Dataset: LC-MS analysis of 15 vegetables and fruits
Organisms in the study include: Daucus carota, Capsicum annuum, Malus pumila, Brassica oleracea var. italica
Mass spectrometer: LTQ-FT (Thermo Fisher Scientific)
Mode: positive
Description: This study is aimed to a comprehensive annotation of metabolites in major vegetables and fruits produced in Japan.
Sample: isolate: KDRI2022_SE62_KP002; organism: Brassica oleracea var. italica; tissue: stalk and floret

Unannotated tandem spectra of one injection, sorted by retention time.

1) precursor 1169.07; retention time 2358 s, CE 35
strong (>30%): 1144.72 1147.17 1147.92 1150.51
medium (5-30%): 595.42 1099.72 1102.45 1104.38 1110.90 1111.62 1115.08 1122.66 1123.56 1125.55 1130.64 1132.11 1133.67 1135.15 1137.93 1139.68 1141.36 1149.10 1151.52 1153.14 1154.15 1155.51 1156.16 1156.95

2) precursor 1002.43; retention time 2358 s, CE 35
strong (>30%): 971.63 980.82 981.47 983.51 984.28 986.43 987.19 990.73
medium (5-30%): 340.84 366.20 724.63 900.18 920.77 946.86 949.18 950.68 957.28 961.22 963.13 968.64 969.76 972.87 976.55 978.73 979.43 985.24 988.31 989.44

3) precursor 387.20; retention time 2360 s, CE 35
strong (>30%): 206.88 208.04 369.80
medium (5-30%): 149.24 196.07 204.75 216.07 223.96 226.03 243.05 255.75 266.13 270.08 274.72 294.12 313.19 323.73 326.30 329.26 330.33 342.27 352.30 361.25 364.68 367.42 373.03 373.90 379.01

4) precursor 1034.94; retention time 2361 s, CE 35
strong (>30%): 992.02 1002.15 1007.24 1016.14 1017.06 1017.80 1019.29 1020.52 1021.41
medium (5-30%): 299.77 340.07 383.20 564.39 629.47 716.55 746.23 757.36 766.76 780.87 797.33 820.75 903.25 917.59 961.68 972.52 992.83 997.51 1008.39

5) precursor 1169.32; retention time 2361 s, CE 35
strong (>30%): 1097.72 1134.31 1137.97 1140.28 1142.29 1144.91 1147.32 1147.97 1149.48 1150.55 1151.84 1154.11
medium (5-30%): 597.52 731.59 1057.10 1083.98 1095.39 1105.56 1109.01 1115.79 1116.57 1120.72 1123.34 1125.87 1126.71 1129.20 1138.90 1145.68

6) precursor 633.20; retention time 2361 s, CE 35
strong (>30%): 308.87 470.96
medium (5-30%): 290.99 452.89 623.59
weak (<5%): 332.15 596.20 614.38 615.43 616.65 619.14

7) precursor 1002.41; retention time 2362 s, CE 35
strong (>30%): 962.83 971.47 975.48 976.81 978.28 980.30 981.64 983.66 984.73 985.67 986.54 989.29 990.63
medium (5-30%): 366.02 563.18 670.33 891.91 901.07 935.42 945.97 956.10 957.93 960.90 974.81 976.18 979.66 982.51 987.68

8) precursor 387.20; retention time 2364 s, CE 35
strong (>30%): 208.10 225.85 370.18 378.77
medium (5-30%): 119.90 151.15 177.01 199.17 202.18 206.93 224.71 253.76 255.96 267.40 276.35 307.22 324.83 327.93 341.63 344.38 346.45 357.70 363.39 366.34 369.14 370.96 372.29 376.70

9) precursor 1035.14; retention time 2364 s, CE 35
strong (>30%): 977.69 998.74 1014.43 1020.95
medium (5-30%): 364.33 383.00 487.74 537.53 542.66 595.66 600.03 672.18 678.17 713.75 825.43 851.12 872.66 875.38 983.46 991.54 993.75 999.78 1000.87 1002.68 1010.34 1018.84 1022.36 1028.75

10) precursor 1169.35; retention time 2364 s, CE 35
strong (>30%): 1147.66 1150.36 1151.01
medium (5-30%): 1064.98 1096.59 1101.69 1112.19 1118.97 1121.25 1122.14 1127.10 1128.83 1131.99 1134.79 1135.91 1137.07 1138.30 1139.65 1142.09 1143.01 1144.77 1145.44 1146.96 1148.72 1151.85 1152.82 1155.50 1156.31

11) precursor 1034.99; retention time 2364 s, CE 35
strong (>30%): 990.98 998.26 999.95 1004.97 1006.66 1016.55 1018.33 1019.41
medium (5-30%): 383.75 384.64 448.73 479.38 515.70 534.35 595.61 777.05 824.66 922.04 960.87 992.97 1007.39 1008.12 1009.26 1010.02 1012.32 1013.70 1020.63 1022.83

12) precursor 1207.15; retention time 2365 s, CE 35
strong (>30%): 1177.90 1181.01 1183.11 1185.16 1185.80 1188.49
medium (5-30%): 964.75 1127.82 1129.14 1133.78 1150.53 1153.21 1155.17 1157.18 1160.45 1164.32 1165.65 1166.72 1167.68 1169.18 1173.75 1176.33 1179.75 1187.22 1189.65 1190.53 1192.14 1193.88
